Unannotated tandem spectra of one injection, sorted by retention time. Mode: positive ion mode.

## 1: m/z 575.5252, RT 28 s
575.526  100.0
81.058  8.2
109.102  8.2
135.121  8.2
180.962  8.2
187.087  8.2
210.170  8.2
218.145  8.2
229.239  8.2
237.233  8.2
239.259  8.2
244.747  8.2
247.259  8.2
265.268  8.2
286.704  8.2
305.146  8.2
311.220  8.2
330.761  8.2
345.091  8.2
372.399  8.2
397.908  8.2
403.478  8.2
410.478  8.2
435.377  8.2
474.553  8.2
475.926  8.2
482.266  8.2
490.190  8.2

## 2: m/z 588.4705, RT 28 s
571.450  100.0
575.526  75.0
133.090  50.0
52.904  25.0
89.061  25.0
110.026  25.0
113.057  25.0
123.067  25.0
175.069  25.0
176.229  25.0
177.111  25.0
210.101  25.0
225.188  25.0
232.161  25.0
329.178  25.0
371.865  25.0
391.804  25.0
440.483  25.0
447.329  25.0
454.464  25.0
503.686  25.0
508.257  25.0
515.379  25.0
519.288  25.0
525.874  25.0
541.529  25.0
547.149  25.0
581.285  25.0

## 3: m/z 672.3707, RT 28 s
655.348  100.0
599.289  16.5
56.995  3.3
105.047  3.3
127.072  3.3
177.115  3.3
200.978  3.3
221.149  3.3
240.088  3.3
283.105  3.3
339.288  3.3
356.737  3.3
358.899  3.3
367.353  3.3
369.190  3.3
375.724  3.3
393.957  3.3
427.321  3.3
439.902  3.3
536.667  3.3
543.221  3.3
560.804  3.3
562.886  3.3
639.941  3.3
653.098  3.3
655.510  3.3
489.695  2.8
490.697  2.8

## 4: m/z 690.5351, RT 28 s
655.355  100.0
549.515  40.3
45.982  10.1
99.108  10.1
117.000  10.1
131.071  10.1
172.959  10.1
177.897  10.1
209.785  10.1
253.723  10.1
288.014  10.1
325.778  10.1
353.879  10.1
368.766  10.1
386.754  10.1
387.841  10.1
427.438  10.1
464.953  10.1
477.258  10.1
483.300  10.1
497.818  10.1
507.617  10.1
510.118  10.1
518.254  10.1
536.462  10.1
548.498  10.1
577.672  10.1
585.940  10.1

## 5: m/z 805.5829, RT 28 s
651.562  100.0
341.318  36.4
121.098  24.3
265.179  24.3
311.252  24.3
626.647  24.3
48.911  12.1
160.085  12.1
179.185  12.1
201.172  12.1
241.211  12.1
243.160  12.1
250.263  12.1
274.061  12.1
293.237  12.1
307.864  12.1
313.253  12.1
318.030  12.1
318.170  12.1
334.321  12.1
335.334  12.1
336.906  12.1
340.042  12.1
369.292  12.1
395.325  12.1
397.317  12.1
397.967  12.1
408.328  12.1

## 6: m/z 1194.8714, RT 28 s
1194.875  100.0
897.514  2.2
953.581  1.9
841.461  1.5
651.554  1.1
731.450  1.1
787.499  1.1
1121.775  1.1
1177.846  1.1
415.837  0.8
675.380  0.8
785.366  0.8
788.548  0.8
898.478  0.8
1070.766  0.8
1191.171  0.8

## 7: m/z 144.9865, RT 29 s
62.924  100.0
103.951  11.4
131.955  6.9
57.925  2.3
68.993  2.3
73.998  2.3
113.005  2.3
118.054  2.3
129.043  2.3

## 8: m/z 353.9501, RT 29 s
285.900  100.0
340.924  68.1
341.929  38.9
312.928  29.2
313.928  29.2
62.931  19.4
59.073  9.7
61.012  9.7
84.050  9.7
87.050  9.7
103.933  9.7
131.966  9.7
136.085  9.7
162.060  9.7
181.068  9.7
190.777  9.7
194.148  9.7
203.920  9.7
204.814  9.7
213.911  9.7
235.902  9.7
246.893  9.7
277.063  9.7
293.033  9.7
330.925  9.7
233.284  8.3
234.994  8.3
258.010  8.3

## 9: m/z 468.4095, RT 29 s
89.063  100.0
133.090  99.7
85.104  52.7
177.120  39.5
283.193  39.5
45.037  26.3
71.086  26.3
99.118  26.3
113.136  26.3
117.096  26.3
57.070  13.2
73.064  13.2
75.024  13.2
97.107  13.2
111.120  13.2
120.944  13.2
127.151  13.2
142.145  13.2
169.205  13.2
176.896  13.2
213.233  13.2
230.891  13.2
233.918  13.2
239.161  13.2
248.984  13.2
257.002  13.2
257.254  13.2
280.122  13.2

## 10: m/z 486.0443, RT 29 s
305.006  100.0
486.045  52.1
303.011  41.7
139.001  31.3
209.122  20.8
302.028  20.8
69.977  10.4
89.059  10.4
127.989  10.4
140.995  10.4
142.987  10.4
154.144  10.4
180.097  10.4
183.011  10.4
211.942  10.4
216.137  10.4
270.328  10.4
304.003  10.4
331.221  10.4
355.894  10.4
360.156  10.4
363.150  10.4
371.410  10.4
410.373  10.4
429.806  10.4
440.032  10.4
444.379  10.4
452.701  10.4

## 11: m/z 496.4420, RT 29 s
440.217  100.0
89.062  66.7
57.071  33.3
85.106  33.3
133.110  33.3
141.015  33.3
158.994  33.3
170.051  33.3
177.118  33.3
183.893  33.3
194.183  33.3
277.257  33.3
285.171  33.3
286.209  33.3
295.079  33.3
297.074  33.3
305.008  33.3
313.037  33.3
347.104  33.3
364.082  33.3
372.955  33.3
381.463  33.3
395.143  33.3
410.820  33.3
455.543  33.3
460.910  33.3
479.123  33.3
479.431  33.3

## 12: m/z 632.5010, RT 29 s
89.059  100.0
311.277  100.0
615.464  100.0
59.053  66.7
83.087  66.7
119.098  66.7
133.093  66.7
177.115  66.7
283.186  66.7
313.281  66.7
124.928  33.3
161.104  33.3
163.113  33.3
175.046  33.3
203.148  33.3
228.182  33.3
233.183  33.3
241.202  33.3
251.191  33.3
260.992  33.3
267.020  33.3
269.238  33.3
278.717  33.3
281.302  33.3
285.228  33.3
287.237  33.3
304.299  33.3
323.914  33.3

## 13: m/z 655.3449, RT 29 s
655.337  100.0
599.286  49.0
638.356  31.9
387.304  23.9
369.198  15.9
543.225  15.9
597.502  15.9
629.175  15.9
638.150  15.9
85.927  8.0
90.958  8.0
105.067  8.0
140.060  8.0
171.062  8.0
203.880  8.0
213.127  8.0
228.875  8.0
242.199  8.0
311.031  8.0
336.769  8.0
359.144  8.0
377.278  8.0
383.288  8.0
385.269  8.0
395.811  8.0
403.394  8.0
428.371  8.0
469.089  8.0

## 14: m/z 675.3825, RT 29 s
675.376  100.0
655.352  24.3
599.269  14.6
83.087  9.7
521.465  9.7
638.345  9.7
48.979  4.9
118.101  4.9
132.846  4.9
134.107  4.9
139.067  4.9
149.065  4.9
163.113  4.9
201.014  4.9
205.124  4.9
233.119  4.9
284.941  4.9
285.986  4.9
295.716  4.9
298.354  4.9
307.071  4.9
307.327  4.9
309.264  4.9
312.026  4.9
330.064  4.9
337.675  4.9
339.268  4.9
358.289  4.9

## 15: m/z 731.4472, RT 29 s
731.439  100.0
577.544  27.4
675.391  17.4
174.142  8.7
385.294  8.7
386.323  8.7
547.504  8.7
150.141  4.3
163.121  4.3
184.807  4.3
201.120  4.3
207.044  4.3
223.819  4.3
224.169  4.3
265.245  4.3
269.224  4.3
312.274  4.3
316.928  4.3
319.292  4.3
328.256  4.3
339.141  4.3
344.131  4.3
349.980  4.3
366.137  4.3
367.329  4.3
377.133  4.3
384.943  4.3
388.309  4.3

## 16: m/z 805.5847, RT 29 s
651.569  100.0
731.435  91.4
788.548  35.1
142.132  23.4
311.262  23.4
312.249  23.4
495.716  23.4
577.544  23.4
749.419  23.4
143.061  11.7
156.834  11.7
163.119  11.7
166.054  11.7
173.116  11.7
201.168  11.7
214.061  11.7
225.167  11.7
229.198  11.7
245.033  11.7
268.211  11.7
270.836  11.7
277.211  11.7
283.221  11.7
293.230  11.7
383.445  11.7
386.293  11.7
392.254  11.7
512.973  11.7

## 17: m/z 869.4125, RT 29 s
869.410  100.0
751.333  5.6
395.252  2.6
365.239  1.6
459.219  1.6
791.360  1.6
119.090  1.2
633.236  1.2
341.150  0.9
651.558  0.9
673.274  0.9
91.059  0.6
277.159  0.6
515.172  0.6

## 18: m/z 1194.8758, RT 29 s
1194.870  100.0
869.410  16.9
751.314  1.8
897.505  1.8
953.603  1.8
1177.836  1.5
675.384  1.1
729.308  1.1
731.462  1.1
841.432  1.1
119.084  0.7
395.266  0.7
633.250  0.7
673.260  0.7
791.352  0.7
843.594  0.7
866.719  0.7
892.087  0.7
899.633  0.7
1191.196  0.7

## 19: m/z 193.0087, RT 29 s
124.956  100.0
126.960  54.0
125.952  32.4
98.956  17.7
57.930  13.2
97.948  9.9
111.937  9.9
115.959  9.9
59.044  6.6
84.944  6.6
114.953  6.6
130.938  6.6
66.030  3.3
83.941  3.3
86.115  3.3
91.051  3.3
94.872  3.3
99.955  3.3
112.945  3.3
116.965  3.3
127.963  3.3
138.943  3.3
151.098  3.3
178.064  3.3
129.934  2.8
131.849  2.8
133.167  2.8
133.885  2.8

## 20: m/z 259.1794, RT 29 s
188.090  100.0
203.120  100.0
57.072  80.0
259.178  60.0
98.966  40.0
124.966  40.0
126.966  40.0
185.099  40.0
66.058  20.0
75.935  20.0
97.063  20.0
100.056  20.0
107.097  20.0
109.038  20.0
111.117  20.0
130.838  20.0
130.959  20.0
132.991  20.0
138.999  20.0
143.088  20.0
155.070  20.0
157.128  20.0
171.106  20.0
175.113  20.0
180.029  20.0
201.056  20.0
203.996  20.0
206.190  20.0

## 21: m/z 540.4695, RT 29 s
89.061  100.0
133.093  66.7
283.051  66.7
284.064  66.7
327.210  66.7
370.871  66.7
384.359  66.7
523.444  66.7
71.086  33.3
81.092  33.3
111.972  33.3
117.076  33.3
134.086  33.3
150.024  33.3
177.126  33.3
182.159  33.3
194.101  33.3
201.168  33.3
211.086  33.3
214.781  33.3
221.138  33.3
223.063  33.3
229.984  33.3
259.038  33.3
259.192  33.3
262.964  33.3
269.141  33.3
285.048  33.3

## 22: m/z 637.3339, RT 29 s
637.330  100.0
581.268  95.4
525.211  8.5
393.104  5.3
311.267  2.6
339.307  2.6
373.732  2.6
415.201  2.6
469.126  2.6
496.467  2.6
603.425  2.6

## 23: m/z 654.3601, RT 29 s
637.327  100.0
581.268  53.2
339.307  4.8
105.078  3.2
355.303  3.2
493.456  3.2
525.211  3.2
619.571  3.2
636.639  3.2

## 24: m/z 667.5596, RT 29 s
637.337  100.0
339.304  38.0
611.430  30.4
581.272  22.8
136.064  15.2
311.277  15.2
416.964  15.2
610.436  15.2
649.547  15.2
654.834  15.2
149.029  7.6
161.133  7.6
167.046  7.6
169.114  7.6
169.980  7.6
207.089  7.6
223.137  7.6
237.177  7.6
249.934  7.6
258.094  7.6
270.300  7.6
281.219  7.6
284.256  7.6
285.910  7.6
294.015  7.6
297.878  7.6
310.226  7.6
368.307  7.6

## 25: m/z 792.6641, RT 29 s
219.180  100.0
792.662  55.3
569.477  17.2
667.554  17.2
277.972  8.6
513.393  8.6
662.006  8.6
74.913  4.3
78.052  4.3
107.951  4.3
130.157  4.3
151.150  4.3
247.096  4.3
260.034  4.3
311.247  4.3
316.393  4.3
320.725  4.3
381.779  4.3
382.842  4.3
401.240  4.3
430.783  4.3
434.507  4.3
445.710  4.3
447.242  4.3
452.976  4.3
453.155  4.3
469.470  4.3
473.088  4.3

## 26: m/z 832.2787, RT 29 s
832.276  100.0
355.078  69.1
219.178  51.9
221.086  34.6
281.071  34.6
503.137  34.6
577.142  34.6
747.263  34.6
774.287  34.6
792.630  34.6
61.034  17.3
67.919  17.3
88.053  17.3
118.106  17.3
165.848  17.3
169.138  17.3
181.916  17.3
259.998  17.3
268.784  17.3
269.100  17.3
278.152  17.3
291.334  17.3
322.754  17.3
355.944  17.3
373.854  17.3
380.188  17.3
386.395  17.3
389.742  17.3

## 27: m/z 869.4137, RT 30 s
869.410  100.0
751.341  6.1
395.252  3.2
365.242  2.2
119.090  1.7
459.228  1.7
791.364  1.7
275.153  1.1
277.171  1.1
341.147  1.1
381.170  1.1
539.193  1.1
633.239  1.1
673.278  1.1
832.289  1.1
107.057  0.6
136.111  0.6
142.086  0.6
215.895  0.6
237.911  0.6
247.288  0.6
263.107  0.6
263.235  0.6
276.311  0.6
294.936  0.6
317.188  0.6
331.818  0.6
389.975  0.6

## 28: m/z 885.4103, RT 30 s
885.404  100.0
869.410  4.2
767.334  3.7
807.357  2.1
119.092  0.6
689.271  0.6
791.360  0.6

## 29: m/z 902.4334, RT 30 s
885.408  100.0
767.319  2.5

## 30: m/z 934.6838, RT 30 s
885.417  100.0
749.466  51.2
693.391  34.3
805.509  28.2
527.322  12.3
731.439  12.3
637.313  9.8
902.396  9.8
917.654  9.8
861.580  7.4
415.190  4.9
583.398  4.9
639.461  4.9
675.391  4.9
767.315  4.9
787.534  4.9
826.861  4.9
843.549  4.9
899.658  4.9
189.864  2.5
211.070  2.5
234.931  2.5
241.015  2.5
260.188  2.5
261.855  2.5
307.076  2.5
312.751  2.5
327.851  2.5

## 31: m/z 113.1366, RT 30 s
43.052  100.0
56.045  100.0
70.093  100.0
85.051  100.0
41.042  50.0
42.021  50.0
44.048  50.0
47.062  50.0
68.040  50.0
69.002  50.0
83.055  50.0
84.065  50.0
95.053  50.0
96.046  50.0
101.888  50.0
40.016  42.8
44.979  42.8
46.958  42.8
47.994  42.8
51.901  42.8
52.926  42.8
57.032  42.8
57.969  42.8
59.984  42.8
61.092  42.8
71.042  42.8
73.960  42.8
76.982  42.8

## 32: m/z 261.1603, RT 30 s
57.890  100.0
202.891  100.0
55.053  50.0
83.058  50.0
95.082  50.0
101.059  50.0
111.062  50.0
141.075  50.0
146.867  50.0
152.986  50.0
169.068  50.0
187.137  50.0
192.838  50.0
219.934  50.0
174.129  42.8
174.823  42.8
175.125  42.8
176.212  42.8
176.800  42.8
177.100  42.8
177.813  42.8
179.071  42.8
182.176  42.8
183.784  42.8
184.921  42.8
187.944  42.8
189.028  42.8
190.798  42.8

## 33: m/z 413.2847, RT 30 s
149.029  100.0
71.088  6.1
57.071  5.1
413.279  2.7
167.037  2.6

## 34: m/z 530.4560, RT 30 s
530.454  100.0
292.210  4.5
512.441  1.3

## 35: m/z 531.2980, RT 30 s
119.087  100.0
105.000  11.1
292.215  11.0
133.071  9.6
293.218  9.6
513.441  6.2
85.103  5.4
91.059  3.9
71.088  3.1
512.445  3.1
73.029  2.3
345.219  2.3
411.196  2.3

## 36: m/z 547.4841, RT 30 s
530.454  100.0

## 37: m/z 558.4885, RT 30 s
530.454  100.0
558.486  74.6
292.213  3.5

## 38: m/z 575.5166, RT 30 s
558.486  100.0

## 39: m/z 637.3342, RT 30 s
558.490  100.0
637.330  20.0
581.275  15.6
530.461  3.5
525.207  2.6

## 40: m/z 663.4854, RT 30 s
607.415  100.0
663.490  75.9
551.355  63.4
495.293  35.8
637.323  9.9
581.255  8.5
522.489  5.1
266.960  3.4
605.540  3.4

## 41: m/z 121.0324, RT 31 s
65.035  100.0
41.039  3.3
43.056  3.3
50.080  3.3
61.039  3.3
62.928  3.3
64.921  3.3
91.051  3.3
93.029  3.3
101.044  3.3
42.943  2.8
44.003  2.8
44.923  2.8
49.059  2.8
52.044  2.8
55.044  2.8
56.956  2.8
57.969  2.8
59.986  2.8
65.925  2.8
67.884  2.8
68.929  2.8
74.008  2.8
79.951  2.8
81.015  2.8
86.005  2.8
87.937  2.8
89.034  2.8

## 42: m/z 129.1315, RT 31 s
41.040  100.0
69.072  75.0
55.055  50.0
82.055  50.0
43.056  25.0
45.982  25.0
56.052  25.0
59.062  25.0
59.913  25.0
65.042  25.0
71.035  25.0
74.997  25.0
81.115  25.0
83.069  25.0
86.993  25.0
93.038  25.0
116.968  25.0
42.035  21.4
44.004  21.4
50.029  21.4
53.080  21.4
54.060  21.4
57.033  21.4
58.084  21.4
64.076  21.4
66.032  21.4
67.056  21.4
69.892  21.4

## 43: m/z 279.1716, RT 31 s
149.029  100.0
57.071  9.7

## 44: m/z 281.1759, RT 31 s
149.029  100.0
151.033  13.2
150.031  10.8
57.072  8.8

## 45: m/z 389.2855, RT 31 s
149.027  100.0
69.070  30.9
71.088  9.3
57.070  8.6
167.041  4.7
111.118  3.7
55.058  2.6
41.039  2.0

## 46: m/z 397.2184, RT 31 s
119.089  100.0
149.027  30.9
135.085  17.9
295.214  16.7
107.090  11.0
133.069  10.1
69.074  7.3
93.073  5.4
109.101  5.4
111.047  5.4
129.060  5.4
137.140  5.4
199.116  5.4
207.115  5.4
325.228  5.4
380.292  5.4
43.019  3.6
57.070  3.6
71.092  3.6
83.053  3.6
85.033  3.6
91.053  3.6
95.049  3.6
101.028  3.6
105.075  3.6
113.063  3.6
117.073  3.6
145.103  3.6

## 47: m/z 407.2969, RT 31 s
149.029  100.0
69.072  12.8
71.088  6.2
111.120  5.4
57.071  4.1
167.039  3.4
129.130  2.1

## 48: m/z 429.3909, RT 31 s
149.029  100.0
165.096  58.3
71.087  14.8
57.071  14.2
412.237  12.8
429.392  12.7
69.072  10.7
163.115  10.4
301.147  8.2
317.148  8.1
119.089  7.7
85.104  7.6
219.149  5.5
189.024  5.3
177.098  5.1
205.132  5.0
129.132  4.9
191.117  4.6
111.120  4.1
167.037  4.1
169.125  4.1
175.115  4.1
233.158  4.1
303.236  4.1
171.009  3.3
261.191  3.3
275.211  3.3
81.073  2.5

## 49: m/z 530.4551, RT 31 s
530.454  100.0
292.210  3.7
429.282  2.5
165.099  1.6
412.237  1.6
209.136  1.2
447.379  1.2
512.457  1.2
95.088  0.8
123.061  0.8
205.132  0.8
219.147  0.8
317.156  0.8
411.373  0.8
429.404  0.8
446.384  0.8
456.395  0.8

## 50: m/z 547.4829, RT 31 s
530.457  100.0

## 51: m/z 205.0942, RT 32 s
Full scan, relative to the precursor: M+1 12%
43.014  100.0
48.018  100.0
54.031  100.0
71.088  100.0
73.887  100.0
87.047  100.0
88.972  100.0
121.038  100.0
131.927  100.0
141.929  100.0
141.048  85.7
142.122  85.7
144.144  85.7
144.854  85.7
147.855  85.7
148.923  85.7
149.029  85.7
152.106  85.7
152.821  85.7
154.939  85.7
157.003  85.7
159.050  85.7
160.933  85.7
162.088  85.7
162.864  85.7
162.992  85.7
165.045  85.7
165.173  85.7

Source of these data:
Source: Homo sapiens
Mass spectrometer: ABI Sciex 6600 TripleTOF
Sample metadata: material: breast cancer cells; genotype: wild type; strain: MCF-7; chromatography: Reversed phase; ACQUITY UPLC BEH Amide (100 x 2.1mm,1.7um)
Project: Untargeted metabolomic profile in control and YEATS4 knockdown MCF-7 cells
